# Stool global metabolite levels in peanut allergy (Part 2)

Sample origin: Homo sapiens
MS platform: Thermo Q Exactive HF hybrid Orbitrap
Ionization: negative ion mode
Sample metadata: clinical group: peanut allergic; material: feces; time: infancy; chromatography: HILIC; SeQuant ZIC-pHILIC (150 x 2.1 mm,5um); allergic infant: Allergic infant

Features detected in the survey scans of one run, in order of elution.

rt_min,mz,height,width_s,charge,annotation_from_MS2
4.50,158.0817,8.3e5,42,1,
4.50,186.0768,4.7e5,24,-,
4.53,188.0350,5.6e5,37,-,
4.57,173.0450,1.2e6,35,-,
4.65,114.9354,7.7e5,12,-,
4.67,100.9846,6.2e5,74,-,
4.69,117.0547,1.8e7,33,1,
4.75,395.0078,4.9e5,17,-,
4.77,196.9998,4.5e5,16,-,
4.95,119.0163,9.0e5,26,1,
4.95,73.0284,4.9e5,19,-,
4.95,164.0349,3.4e5,18,-,
5.00,125.0346,5.5e6,19,1,
5.02,166.0504,5.3e5,17,-,
5.06,179.0378,4.5e5,25,-,
5.06,87.0292,4.4e5,14,-,
5.08,144.0659,6.3e5,47,-,
5.08,87.0586,4.6e5,9,-,
5.08,119.0493,3.7e5,6,-,
5.10,113.0346,4.7e6,18,1,
5.10,181.0500,3.3e6,22,1,
5.13,176.0125,3.4e6,16,2,
5.13,88.0474,1.5e6,28,-,
5.15,353.0335,1.4e6,16,1,
5.15,165.0930,8.5e5,8,-,
5.15,87.0588,5.1e5,13,-,
5.19,165.0179,7.8e5,17,1,
5.19,201.1240,4.7e5,39,1,
5.19,138.0189,4.6e5,22,-,
5.21,87.0440,3.7e7,28,-,
5.21,220.0645,6.4e5,32,-,
5.21,301.0352,4.8e5,24,1,
5.23,147.0654,7.4e6,27,-,
5.23,165.0166,1.1e6,17,1,
5.23,180.0329,6.4e5,26,-,
5.23,243.6162,4.3e5,34,2,
5.26,100.9846,4.0e5,18,-,
5.28,165.0159,7.9e5,12,-,
5.30,291.1434,4.2e5,32,-,
5.32,165.0550,1.2e8,28,1,
5.32,195.0293,6.4e5,26,1,
5.32,87.0586,5.1e5,14,-,
5.32,275.0925,3.1e5,18,1,
5.34,121.0649,2.4e6,26,1,
5.34,141.0549,1.7e6,32,1,
5.34,133.0499,3.8e5,9,1,
5.39,165.0940,9.8e5,6,1,
5.39,167.0591,4.3e5,26,1,
5.42,119.0493,1.2e6,20,-,
5.49,122.0237,6.7e6,26,1,
5.49,165.0934,7.8e5,6,-,
5.49,133.0498,3.8e5,26,-,
5.49,178.0465,3.3e5,21,2,
5.51,298.1330,5.1e5,39,2,
5.53,333.0978,8.6e5,30,-,C17H17O7-
5.58,207.0507,3.0e6,25,1,
5.58,209.0815,2.3e6,25,1,
5.58,190.0505,2.1e6,22,-,
5.60,204.0663,1.5e7,22,1,
5.60,174.0766,6.6e5,30,-,
5.69,166.0172,4.0e6,21,-,
5.78,159.0292,2.2e6,22,1,
5.78,188.0923,2.0e6,28,-,
5.78,311.0774,1.7e6,28,1,
5.78,173.0449,1.6e6,18,1,
5.81,111.0190,1.8e7,18,1,
5.92,103.0390,4.5e6,24,1,
5.92,207.0870,6.5e5,30,1,
5.92,186.0767,4.3e5,27,-,
5.94,165.0413,5.3e6,18,-,
6.01,181.0171,4.7e5,20,-,
6.03,100.9846,5.8e5,51,-,
6.03,184.0611,3.5e5,24,-,
6.05,201.0877,6.2e5,23,1,
6.05,179.0378,4.8e5,27,1,
6.08,161.0450,5.7e5,56,1,
6.08,216.0874,3.0e5,25,1,
6.11,175.0242,9.6e5,21,-,
6.11,369.0284,5.4e5,24,1,
6.14,73.0168,3.4e5,15,-,
6.19,185.0675,9.3e5,17,-,
6.25,281.0987,3.8e5,27,1,
6.25,101.0233,3.3e5,5,-,
6.27,73.0173,7.4e5,8,1,
6.27,215.1034,5.6e5,26,1,
6.29,355.1036,1.5e7,24,1,
6.32,177.0475,1.2e6,25,2,
6.32,128.9914,3.1e5,18,-,
6.34,73.0284,5.8e7,20,1,
6.34,218.1031,2.0e7,25,1,
6.34,185.0450,6.0e6,22,1,
6.34,174.0554,3.9e5,16,-,
6.34,437.2135,3.4e5,17,1,
6.34,353.0878,3.3e5,22,-,
6.36,129.0183,2.9e7,20,1,
6.36,385.0599,1.3e6,19,1,
6.36,221.0662,9.4e5,23,-,C8H13O7-
6.40,73.0398,7.2e5,5,-,
6.40,128.9922,3.2e5,15,-,
6.43,101.0234,3.8e5,18,-,
6.45,315.1449,8.3e5,20,-,
6.45,188.0559,5.6e5,19,1,
6.45,73.0393,4.3e5,10,-,
6.47,134.0462,4.3e6,18,1,
6.47,206.0455,6.8e5,19,-,
6.50,174.0766,2.1e6,21,1,
6.52,147.0654,5.7e6,22,1,
6.52,267.1237,5.0e5,36,1,
6.52,181.0057,3.6e5,9,1,
6.52,229.0714,3.6e5,19,1,
6.55,133.0497,3.5e6,38,1,
6.55,143.0705,2.3e6,26,1,
6.57,130.0500,2.1e6,19,1,
6.57,291.0873,3.8e5,21,1,
6.59,166.0174,1.3e6,16,1,
6.59,173.0814,1.3e6,21,1,
6.59,181.0946,4.3e5,7,1,
6.59,181.0069,3.7e5,23,1,
6.64,181.0501,4.6e7,19,1,
6.66,380.9925,4.4e6,12,1,
6.66,447.0934,1.0e6,15,1,
6.66,189.9919,7.4e5,13,2,
6.66,287.0408,5.1e5,19,1,
6.66,172.0610,3.9e5,22,-,
6.68,164.0572,1.1e6,16,1,
6.68,191.0192,9.1e5,16,1,
6.68,215.0557,4.1e5,33,-,
6.68,169.0613,3.3e5,20,1,
6.72,144.0659,3.0e5,25,-,
6.77,207.0507,1.3e6,23,-,
6.77,287.1501,5.4e5,32,-,
6.79,187.0719,1.2e6,21,-,
6.79,147.0292,9.5e5,15,1,
6.81,103.0390,3.2e6,22,1,
6.86,111.0190,1.0e6,19,-,
7.02,166.0538,3.0e5,237,-,
7.05,160.0608,1.4e7,24,1,
7.05,164.0710,9.6e6,18,1,
7.05,174.0983,1.0e6,14,-,
7.05,197.0451,4.1e5,36,-,
7.07,277.0927,3.1e5,25,1,
7.10,350.1091,5.2e5,26,1,
7.10,143.0344,4.5e5,24,1,
7.14,135.0304,1.5e6,17,1,
7.16,161.0448,5.4e6,25,1,
7.21,135.0653,2.3e6,21,1,
7.21,117.0548,8.7e5,25,-,
7.23,89.0233,1.7e7,25,1,
7.23,173.0450,6.3e5,21,1,
7.23,91.0388,3.3e5,10,-,
7.26,93.0335,3.2e5,55,-,
7.28,189.0400,1.5e6,25,1,
7.30,151.0392,7.4e6,25,1,
7.30,172.0609,1.6e6,31,1,
7.30,174.0766,1.4e6,25,1,
7.30,107.0492,1.4e6,21,1,
7.30,291.0722,7.7e5,18,-,
7.30,121.0287,5.5e5,22,-,
7.37,195.0870,6.0e6,18,1,
7.37,165.0221,9.9e5,23,-,
7.37,335.0620,3.2e5,25,-,
7.39,355.0495,1.6e6,23,1,
7.39,354.0677,3.4e5,18,-,
7.42,129.0186,3.4e5,10,1,
7.44,147.0290,8.5e6,17,1,
7.44,177.0399,1.1e6,14,1,
7.49,180.0521,1.7e6,17,1,
7.49,210.0252,6.9e5,13,1,
7.51,143.0705,9.9e6,24,1,
7.51,240.0360,1.4e6,12,1,
7.59,243.1238,3.4e6,13,1,
7.59,121.0573,7.1e5,10,-,
7.59,306.1193,4.3e5,12,1,
7.61,146.9653,6.9e5,12,-,
7.63,130.0864,1.9e7,20,1,
7.63,204.0874,2.4e6,13,1,
7.63,137.1037,9.3e5,15,-,
7.63,267.0834,8.3e5,13,1,
7.66,87.0441,5.1e5,30,-,
7.68,116.0343,2.8e6,12,1,
7.68,196.0724,6.3e5,9,1,
7.71,245.0667,3.1e6,14,1,
7.71,157.0500,9.9e5,9,1,
7.71,160.0610,6.6e5,9,1,
7.71,292.1038,3.9e5,11,1,
7.74,119.0340,1.3e6,14,1,
7.74,215.0558,4.6e5,14,1,
7.76,133.0497,7.0e6,10,1,
7.76,128.0344,4.9e6,11,1,
7.76,206.0455,4.0e6,11,-,
7.76,173.0814,8.5e5,11,1,
7.76,238.0719,3.4e5,14,1,
7.79,155.0091,1.1e6,9,1,
7.79,202.0466,4.1e5,11,-,
7.79,111.0191,3.9e5,24,-,
7.81,139.0504,1.2e7,13,1,
7.81,103.0390,1.5e6,12,1,
7.81,135.0654,1.1e6,18,-,
7.81,149.0449,5.7e5,11,-,
7.89,137.0235,2.2e6,10,1,
